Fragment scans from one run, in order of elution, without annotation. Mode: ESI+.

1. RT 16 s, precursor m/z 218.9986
#Mass  INTENSITY [%]
144.0836  100
82.9344  33
90.9656  26
85.0163  15
159.0493  8
162.0333  7
104.0939  7
80.9367  5
91.9717  4
160.0170  3
158.9482  3
217.0397  3
150.9807  3
174.0301  3
132.9622  2
104.9812  2
177.0348  2
202.0410  2
168.9208  2
161.0158  2
173.9780  2

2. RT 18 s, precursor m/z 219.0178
#Mass  INTENSITY [%]
144.0965  100
85.0249  13
162.0457  11
145.0999  7
177.0206  7
159.0253  5
146.0958  4
159.0595  4
82.9412  4
219.0182  4
160.0307  3
161.0094  3
132.9807  3
203.0483  2
104.9903  2
90.0518  2
177.0567  2

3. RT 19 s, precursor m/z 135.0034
#Mass  INTENSITY [%]
135.0030  100
119.0180  11
91.0545  8
119.0484  6
75.0297  4
126.9433  3
80.9499  2
116.0363  2
76.0735  2

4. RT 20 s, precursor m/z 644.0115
#Mass  INTENSITY [%]
644.0106  100
135.0033  12
203.0524  11
226.0467  6
164.9205  5
149.0169  3
176.0683  3
258.8172  2
210.0557  2
174.0135  2
312.8867  2
346.0453  2
234.9837  2
219.0203  2
162.0475  1
190.0463  1
292.9445  1
271.9679  1
200.0418  1
204.0563  1
265.9291  1
346.0053  1

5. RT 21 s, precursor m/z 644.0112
#Mass  INTENSITY [%]
644.0112  100
203.0536  16
135.0012  4
176.0689  4
226.0489  4
164.9230  3
219.0272  3
210.0530  2
194.9594  2
234.9837  2
204.0574  2
198.8613  2
162.0511  2
96.9163  1
412.8548  1
367.9087  1
223.0120  1
270.9421  1
241.9978  1
196.8647  1
164.9918  1
285.0032  1

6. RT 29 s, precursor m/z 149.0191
#Mass  INTENSITY [%]
149.0194  100
133.0335  19
104.0531  14
80.9498  10
130.0508  8
84.0427  8
103.0563  6
131.0498  6
104.9944  5
90.9777  5
102.0578  5
84.9609  5
131.0923  5
131.9312  3
103.0928  3
129.9391  2
136.9543  2
106.9614  2
132.0571  2
93.0676  2
118.0558  1

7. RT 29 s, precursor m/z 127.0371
#Mass  INTENSITY [%]
127.0388  100
84.9590  11
109.0269  8
90.9036  3

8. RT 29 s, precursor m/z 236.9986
#Mass  INTENSITY [%]
236.9999  100
132.9897  31
84.9605  11
161.0419  10
83.0160  9
86.0991  9
178.1250  8
176.0662  7
209.0231  7
158.9661  7
215.0454  7
135.0033  6
211.0197  6
143.0317  6
193.8788  6
218.9777  6
135.9292  5
146.0224  5
143.9952  5
190.9667  5
169.0337  5
147.0033  5

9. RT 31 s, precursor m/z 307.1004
#Mass  INTENSITY [%]
203.0533  100
204.0651  27
176.0681  13
147.0798  9
135.0058  8
80.9505  7
191.0365  7
292.1690  7
126.0551  6
172.0599  6
191.0054  6
212.9972  6
291.1118  6
176.0933  6
191.0840  6
248.0040  6
138.9065  5
270.9675  5
291.1494  5
130.0777  5
150.9677  5
154.0526  5

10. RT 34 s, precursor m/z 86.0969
#Mass  INTENSITY [%]
86.0958  100
86.0623  13
86.2195  4

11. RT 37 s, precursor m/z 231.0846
#Mass  INTENSITY [%]
231.0849  100
132.1020  83
127.0375  74
100.0749  54
86.0961  27
125.9854  13
208.9775  12
190.9655  12
189.0104  10
197.0318  10
207.0250  10
216.0960  9
80.9498  8
150.9370  7
113.0517  7
191.9729  7
118.0889  6
155.9963  6
188.0408  6
130.0194  6
163.0301  6
175.1395  6

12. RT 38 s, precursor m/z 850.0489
#Mass  INTENSITY [%]
808.0046  100
809.0006  45
226.0511  22
675.9838  16
203.0521  13
299.9316  11
164.9212  11
210.0496  10
207.9724  10
655.9861  9
204.0565  9
245.9407  9
809.1021  8
342.9431  8
357.8578  8
248.9203  8
284.9563  8
169.0580  8
198.9650  7
185.9483  7
229.8613  7
362.9915  7

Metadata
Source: Homo sapiens
Acquired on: maXis 4G
Preparation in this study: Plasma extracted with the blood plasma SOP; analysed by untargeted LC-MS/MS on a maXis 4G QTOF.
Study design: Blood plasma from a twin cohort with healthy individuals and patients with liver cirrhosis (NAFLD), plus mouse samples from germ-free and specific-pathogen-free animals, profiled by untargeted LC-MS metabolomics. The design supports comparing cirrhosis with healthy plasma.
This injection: material: blood plasma; clinical group: healthy
Title: Nobel twin study blood plasma
